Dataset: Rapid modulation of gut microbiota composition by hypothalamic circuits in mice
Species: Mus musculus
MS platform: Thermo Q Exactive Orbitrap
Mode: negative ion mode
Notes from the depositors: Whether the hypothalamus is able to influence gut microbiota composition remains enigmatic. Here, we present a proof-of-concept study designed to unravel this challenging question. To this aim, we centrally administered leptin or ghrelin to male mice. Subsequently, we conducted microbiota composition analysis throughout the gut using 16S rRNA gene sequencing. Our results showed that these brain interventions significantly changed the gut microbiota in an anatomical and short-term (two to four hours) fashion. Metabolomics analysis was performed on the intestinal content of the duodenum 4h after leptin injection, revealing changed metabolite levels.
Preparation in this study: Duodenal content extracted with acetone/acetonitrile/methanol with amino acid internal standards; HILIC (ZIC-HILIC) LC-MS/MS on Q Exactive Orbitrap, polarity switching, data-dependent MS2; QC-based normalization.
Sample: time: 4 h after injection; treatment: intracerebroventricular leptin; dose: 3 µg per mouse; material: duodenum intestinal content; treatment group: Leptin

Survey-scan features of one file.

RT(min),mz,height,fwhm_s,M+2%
28.90,325.2387,2.7e4,61,-
28.90,243.0626,2.7e4,22,-
28.90,164.9951,2.1e4,74,-
28.95,259.8159,2.8e5,202,-
28.95,229.0040,1.6e5,272,-
28.95,220.9273,4.6e4,51,-
28.95,228.9020,4.0e4,267,-
28.95,297.1133,3.6e4,64,-
28.95,246.9271,3.5e4,51,-
28.95,295.8200,2.3e4,22,-
29.00,244.9856,3.9e4,181,-
29.00,204.9325,3.3e4,22,-
29.00,154.0158,2.5e4,26,-
29.06,450.2862,3.2e4,100,-
29.06,172.0987,3.2e4,29,-
29.06,224.0414,2.8e4,87,-
29.06,177.0421,2.4e4,26,-
29.06,166.8618,2.4e4,29,-
29.11,182.9228,6.5e4,122,-
29.11,94.9726,3.5e4,74,-
29.11,104.0363,3.2e4,16,-
29.16,201.8026,4.2e4,90,-
29.16,123.9900,3.0e4,51,-
29.22,183.0007,1.3e5,51,-
29.22,205.8403,3.3e4,32,-
29.22,121.9526,3.1e4,77,-
29.22,147.0158,1.8e4,26,-
29.27,183.0053,1.1e5,77,-
29.27,138.0321,9.7e4,51,-
29.27,237.8615,6.2e4,147,-
29.27,185.0574,3.9e4,80,-
29.27,125.8742,3.2e4,19,-
29.27,178.8431,2.2e4,29,-
29.32,132.9931,6.6e5,182,-
29.32,229.0064,2.1e5,244,-
29.32,146.9730,7.0e4,22,-
29.32,142.9829,4.4e4,54,-
29.32,514.2836,3.3e4,39,-
29.32,168.8589,3.3e4,48,-
29.32,154.0004,3.0e4,29,-
29.32,101.9821,2.6e4,84,-
29.32,160.0415,2.5e4,93,-
29.32,176.8440,2.4e4,35,-
29.38,255.0097,3.9e4,135,-
29.38,84.0207,3.1e4,29,-
29.38,125.0257,3.0e4,42,-
29.38,154.9198,3.0e4,146,-
29.38,182.9597,2.6e4,35,-
29.43,192.0676,4.0e4,77,-
29.43,144.0466,3.9e4,93,-
29.43,213.9114,3.2e4,125,-
29.48,132.8691,6.2e5,29,-
29.48,182.9978,3.0e5,158,-
29.48,112.9911,6.4e4,32,-
29.48,183.0574,4.4e4,35,-
29.48,121.0420,3.8e4,129,-
29.48,197.0439,2.8e4,29,-
29.48,226.0651,2.5e4,26,-
29.54,115.0414,2.9e4,55,-
29.59,72.9933,7.3e4,138,-
29.59,204.9326,2.8e4,23,-
29.59,94.0122,2.7e4,68,-
29.59,177.9137,2.4e4,35,-
29.59,150.0319,2.2e4,23,-
29.64,68.9958,8.7e5,32,-
29.64,182.9249,5.0e4,26,-
29.64,137.0004,4.7e4,32,-
29.70,182.9962,2.3e5,29,-
29.70,140.0114,6.5e4,139,-
29.70,182.9739,6.3e4,48,-
29.70,181.9006,3.7e4,97,-
29.70,173.0474,3.3e4,113,-
29.70,161.9147,3.2e4,48,-
29.70,400.2789,2.7e4,87,-
29.75,83.0255,3.8e5,109,-
29.75,183.0050,1.0e5,19,-
29.75,119.0363,3.5e4,159,-
29.75,173.0575,3.2e4,236,-
29.75,187.9349,2.9e4,35,-
29.75,168.0315,2.9e4,32,-
29.75,99.0095,2.6e4,39,-
29.81,91.0020,5.8e5,29,-
29.81,127.0051,1.9e4,23,-
29.86,295.2279,2.8e4,65,-
29.86,186.0426,2.5e4,45,-
29.91,66.0098,3.5e5,160,-
29.91,126.9817,2.2e4,45,-
29.91,157.0518,2.1e4,55,-
29.97,132.9931,7.6e5,52,-
29.97,182.9820,3.7e5,68,-
29.97,251.8384,4.2e4,101,-
29.97,91.0226,2.8e4,45,-
29.97,279.9607,2.7e4,42,-
29.97,236.0054,2.6e4,62,-
30.02,229.0131,5.6e4,155,-
30.02,134.9771,4.1e4,65,-
30.02,172.0988,3.8e4,42,-
30.02,124.0085,2.1e4,26,-
30.02,179.0218,1.8e4,29,-
30.07,185.0573,2.3e4,29,-
30.07,390.8541,2.1e4,32,-
30.13,91.0015,7.4e5,42,-
30.13,132.8691,6.1e5,32,-
30.13,112.9828,7.9e4,13,-
30.13,149.9891,4.1e4,29,-
30.13,304.2363,2.6e4,101,-
30.18,121.9454,9.1e5,23,-
30.18,122.9771,2.8e4,74,-
30.18,97.0055,2.8e4,29,-
30.18,112.9925,2.5e4,32,-
30.18,259.0048,2.1e4,23,-
30.24,82.9724,4.5e5,16,-
30.24,182.9819,4.4e5,65,-
30.24,183.0052,1.4e5,45,-
30.24,113.0006,9.5e4,154,-
30.24,228.9793,7.5e4,13,-
30.24,172.9587,2.5e4,55,-
30.24,514.2834,1.9e4,26,-
30.29,228.0111,3.8e4,149,-
30.29,350.1255,2.7e4,19,-
30.34,154.9997,4.4e4,215,-
30.34,182.9696,4.1e4,39,-
30.34,183.0115,2.6e4,26,-
30.34,164.0117,2.0e4,55,-
30.34,148.0165,1.8e4,23,-
30.40,219.0148,3.2e4,84,-
30.40,148.0297,2.7e4,104,-
30.40,120.0216,2.5e4,71,-
30.40,137.9680,1.9e4,29,-
30.40,320.8416,1.5e4,36,-
30.45,146.0120,2.0e4,29,-
30.51,137.0004,5.1e4,62,-
30.51,215.0333,4.5e4,88,-
30.51,210.8432,3.9e4,36,-
30.51,112.8973,3.5e4,110,-
30.51,174.0419,3.4e4,116,-
30.51,201.9979,2.8e4,52,-
30.51,99.0096,2.7e4,29,-
30.51,155.0110,2.5e4,42,-
30.51,175.0620,2.1e4,39,-
30.51,184.0739,2.1e4,36,-
30.51,128.9307,1.9e4,39,-
30.56,140.9874,8.4e4,42,-
30.56,129.9375,3.9e4,146,-
30.56,172.0988,3.7e4,75,-
30.56,742.5411,3.2e4,81,-
30.56,91.0204,2.8e4,58,-
30.56,169.0153,2.6e4,65,-
30.56,201.0778,2.0e4,26,-
30.56,401.2914,1.8e4,23,-
30.62,83.0255,4.5e5,45,-
30.62,182.9818,4.5e5,110,-
30.62,86.9974,2.1e4,42,-
30.67,84.0096,1.5e5,152,-
30.67,68.9935,5.5e4,81,-
30.67,332.9163,3.7e4,49,-
30.67,120.9292,2.4e4,65,-
30.73,92.9287,7.6e5,187,-
30.73,142.9251,3.5e4,139,-
30.73,99.9269,3.3e4,30,-
30.73,143.8663,2.4e4,36,-
30.78,182.9979,3.1e5,97,-
30.78,90.9808,1.2e5,16,-
30.78,138.0321,1.2e5,81,-
30.78,112.9827,5.8e4,52,-
30.78,91.0142,4.2e4,88,-
30.78,211.0364,2.6e4,162,-
30.78,143.0361,2.6e4,26,-
30.78,253.8353,2.5e4,55,-
30.78,266.1506,2.5e4,29,-
30.78,154.0522,2.3e4,71,-
30.78,204.9326,2.3e4,33,-
30.78,112.9554,1.8e4,36,-
30.83,132.8691,7.7e5,55,-
30.83,128.9343,7.6e5,614,-
30.83,83.0255,4.1e5,16,-
30.83,149.9891,3.9e4,42,-
30.83,133.9967,2.7e4,117,-
30.89,82.9724,4.5e5,39,-
30.89,150.0320,3.1e4,117,-
30.89,325.2389,3.0e4,36,-
30.89,243.0627,2.6e4,46,-
30.89,255.0878,2.5e4,23,-
30.89,222.9984,1.9e4,29,-
30.89,127.0050,1.5e4,20,-
30.94,61.9904,5.1e4,26,-
30.94,115.0414,2.6e4,26,-
30.94,145.9248,2.3e4,101,-
31.00,293.1773,6.3e4,88,-
31.00,158.9922,3.3e4,133,-
31.00,137.0117,2.3e4,42,-
31.00,514.2835,2.2e4,23,-
31.00,98.0257,2.1e4,29,-
31.05,183.0053,1.4e5,36,-
31.05,140.0114,6.6e4,39,-
31.05,137.0003,5.2e4,19,-
31.05,213.9115,3.1e4,61,-
31.05,193.0875,2.6e4,71,-
31.05,90.9861,2.5e4,55,-
31.05,182.9617,2.3e4,55,-
